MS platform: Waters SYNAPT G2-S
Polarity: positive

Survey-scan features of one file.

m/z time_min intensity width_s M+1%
730.0454 9.83 1.7e4 17 -
770.1382 9.83 1.5e4 17 -
839.6007 9.83 1.5e4 21 -
763.4113 9.83 1.5e4 17 -
799.2876 9.83 1.5e4 12 151
699.6711 9.83 1.5e4 17 -
730.2210 9.83 1.4e4 25 -
729.9152 9.83 1.4e4 12 -
763.3645 9.83 1.4e4 21 -
839.2974 9.83 1.3e4 17 -
735.4036 9.83 1.3e4 26 -
799.3355 9.83 1.2e4 25 161
799.7664 9.83 1.2e4 12 -
699.7942 9.83 1.2e4 12 -
838.6596 9.83 1.2e4 21 -
671.6780 9.83 1.2e4 16 -
763.4548 9.83 1.1e4 21 -
770.6084 9.83 1.1e4 21 -
763.0460 9.83 1.0e4 17 84
838.7565 9.83 1.0e4 17 62
838.6014 9.83 9.4e3 35 -
798.6783 9.83 9.2e3 47 -
799.2386 9.83 9.1e3 21 -
799.8084 9.83 8.6e3 17 -
766.8747 9.83 8.5e3 21 -
770.6602 9.83 8.2e3 16 -
810.6444 9.83 7.5e3 33 -
764.9538 9.83 7.5e3 26 -
838.4035 9.83 7.3e3 35 -
839.7071 9.83 6.7e3 21 -
766.6272 9.83 6.5e3 21 -
840.0955 9.83 6.4e3 17 -
800.3890 9.83 6.4e3 17 -
798.6237 9.83 6.3e3 26 -
838.8091 9.83 6.2e3 26 -
798.7165 9.83 5.6e3 47 -
798.5759 9.83 5.5e3 38 -
816.8458 9.83 5.3e3 21 -
810.5843 9.83 4.9e3 30 -
842.3534 9.83 4.6e3 26 -
803.8172 9.83 4.6e3 38 -
699.7117 9.89 1.4e4 17 -
838.5051 9.89 1.1e4 38 -
838.4588 9.89 8.8e3 21 -
838.5538 9.89 8.1e3 21 -
799.5402 9.89 7.9e3 30 -
835.4130 9.89 6.8e3 30 -
807.9365 9.89 5.9e3 29 -
798.8586 9.89 4.9e3 30 -
847.4042 9.89 4.9e3 30 -
803.6970 9.89 4.6e3 21 -
849.1986 9.89 4.5e3 25 -
798.4786 9.89 4.3e3 26 -
845.3592 9.89 4.3e3 17 -
798.7668 9.89 3.9e3 21 -
821.3862 9.96 4.2e3 33 -
769.1459 10.04 3.0e4 14 -
769.3293 10.04 2.5e4 17 -
769.4206 10.04 1.8e4 30 -
846.0563 10.04 1.7e4 17 -
846.2590 10.04 1.6e4 26 -
235.0460 10.10 3.0e3 22 -
297.0579 10.24 1.4e4 33 -
154.9829 10.24 1.0e4 22 -
136.9725 10.24 6.4e3 22 -
174.0126 10.24 3.8e3 22 -
827.0124 10.39 2.3e4 25 -
827.7555 10.39 2.0e4 34 -
827.0986 10.39 1.6e4 21 -
827.5329 10.39 1.4e4 21 -
827.6695 10.39 1.4e4 30 -
792.6342 10.39 1.4e4 21 58
792.6798 10.39 1.2e4 25 85
827.4019 10.39 1.0e4 16 -
827.2812 10.39 1.0e4 21 168
792.5583 10.39 9.4e3 16 -
826.2266 10.39 9.4e3 30 62
828.0576 10.39 8.3e3 30 -
826.4096 10.39 7.8e3 42 -
791.9760 10.39 7.6e3 30 -
825.0094 10.39 7.3e3 51 -
818.1835 10.39 6.7e3 42 -
827.3610 10.39 6.6e3 25 -
842.8140 10.39 6.5e3 39 -
835.1909 10.39 6.5e3 30 -
818.0631 10.39 6.0e3 21 -
818.1053 10.39 5.8e3 30 -
761.5741 10.39 5.7e3 25 -
785.4156 10.39 5.7e3 25 -
790.8530 10.39 5.2e3 26 -
795.1829 10.39 4.4e3 30 -
814.3408 10.45 2.0e4 18 -
814.4736 10.45 2.0e4 12 -
814.4056 10.45 1.8e4 18 -
814.5395 10.45 1.7e4 16 -
827.8399 10.45 1.6e4 21 -
827.7098 10.45 1.5e4 25 -
814.2722 10.45 1.5e4 12 112
763.5062 10.45 1.3e4 21 -
763.5695 10.45 1.3e4 18 -
826.8377 10.45 1.2e4 18 -
827.5763 10.45 1.2e4 21 -
792.4703 10.45 1.2e4 25 -
763.6915 10.45 1.2e4 16 -
763.4427 10.45 1.2e4 18 -
826.8813 10.45 1.2e4 21 84
763.6327 10.45 1.1e4 25 -
791.9318 10.45 1.1e4 18 103
827.1883 10.45 1.1e4 30 -
792.7202 10.45 1.0e4 26 -
792.7673 10.45 8.7e3 21 -
817.9378 10.45 8.5e3 18 -
791.8451 10.45 8.4e3 37 107
827.9219 10.45 8.3e3 42 -
763.3794 10.45 8.3e3 21 -
827.4536 10.45 8.0e3 25 -
826.2681 10.45 6.9e3 21 -
825.9603 10.45 5.9e3 26 -
842.5764 10.45 5.8e3 35 -
841.7111 10.45 5.7e3 63 -
825.8031 10.45 5.5e3 35 -
832.5340 10.45 5.1e3 47 -
805.3340 10.45 4.9e3 37 -
811.1501 10.45 4.3e3 30 -
785.2612 10.45 4.3e3 25 -
829.5356 10.45 4.2e3 39 -
826.9719 10.53 1.4e4 18 63
848.3134 10.53 9.5e3 42 -
827.0500 10.53 8.0e3 44 -
848.2441 10.53 7.9e3 46 -
825.0552 10.53 7.1e3 30 -
848.4248 10.53 7.0e3 16 -
817.4041 10.53 6.8e3 34 -
826.4766 10.53 5.8e3 26 -
821.0133 10.53 5.7e3 55 -
842.5936 10.53 5.3e3 65 -
849.1169 10.53 5.2e3 39 -
847.2572 10.53 5.2e3 60 -
817.4799 10.53 5.0e3 51 -
818.8086 10.53 4.9e3 21 -
834.1873 10.53 4.9e3 21 -
842.1711 10.53 4.7e3 39 -
791.6825 10.53 4.5e3 44 -
847.8380 10.53 4.0e3 34 -
827.7480 10.60 7.7e3 37 -
781.1864 10.60 6.4e3 21 -
848.5554 10.60 5.6e3 44 -
845.2379 10.60 5.2e3 23 -
763.5311 10.60 5.1e3 51 -
826.4981 10.60 5.0e3 39 -
849.0050 10.60 5.0e3 18 -
820.5610 10.60 4.5e3 46 -
825.4799 10.60 4.5e3 47 -
843.1893 10.60 4.3e3 39 -
137.0420 10.68 2.1e4 39 -
843.8192 10.68 5.1e3 56 -
763.6549 10.74 4.8e3 16 -
833.4995 10.74 4.2e3 39 -
842.2757 10.83 4.1e3 30 -
835.4560 10.83 3.9e3 35 -
849.4506 10.83 3.8e3 55 -
814.1032 10.83 3.8e3 44 -
838.6598 10.89 6.2e3 44 -
662.1985 10.89 6.1e3 38 -
538.2793 10.89 5.0e3 63 -
845.8332 10.89 3.3e3 30 -
462.2657 10.95 5.6e4 51 29
520.2681 10.95 1.6e4 63 29
480.2758 10.95 1.3e4 77 31
337.2512 10.95 1.0e4 42 -
542.2500 10.95 8.3e3 55 -
842.3777 10.95 3.9e3 30 -
836.4918 10.95 3.6e3 30 -
848.5014 10.95 2.9e3 21 -
834.4242 11.03 4.5e3 25 -
847.7722 11.03 4.0e3 38 -
502.2576 11.03 3.9e3 42 -
848.0772 11.03 3.4e3 30 -
829.9787 11.03 3.3e3 26 -
828.8294 11.03 3.2e3 30 -
673.2271 11.09 1.1e4 30 28
847.4588 11.09 5.4e3 42 -
844.7970 11.09 5.1e3 30 -
847.0684 11.09 3.1e3 30 103
849.4252 11.09 2.9e3 33 -
826.9214 11.09 2.8e3 25 -
536.2339 11.18 5.0e3 59 -
814.4661 11.18 4.7e3 30 -
848.9729 11.18 4.0e3 35 -
849.0154 11.18 3.7e3 21 -
832.2388 11.18 3.6e3 33 -
840.1179 11.24 4.4e3 38 -
839.3342 11.24 4.4e3 30 -
847.4860 11.24 4.3e3 38 -
847.6458 11.24 4.3e3 30 -
844.9197 11.24 2.6e3 30 -
441.1504 11.32 9.1e4 16 -
802.4540 11.32 2.6e3 35 -
595.2832 11.32 2.3e3 75 -
849.5658 11.32 2.3e3 38 -
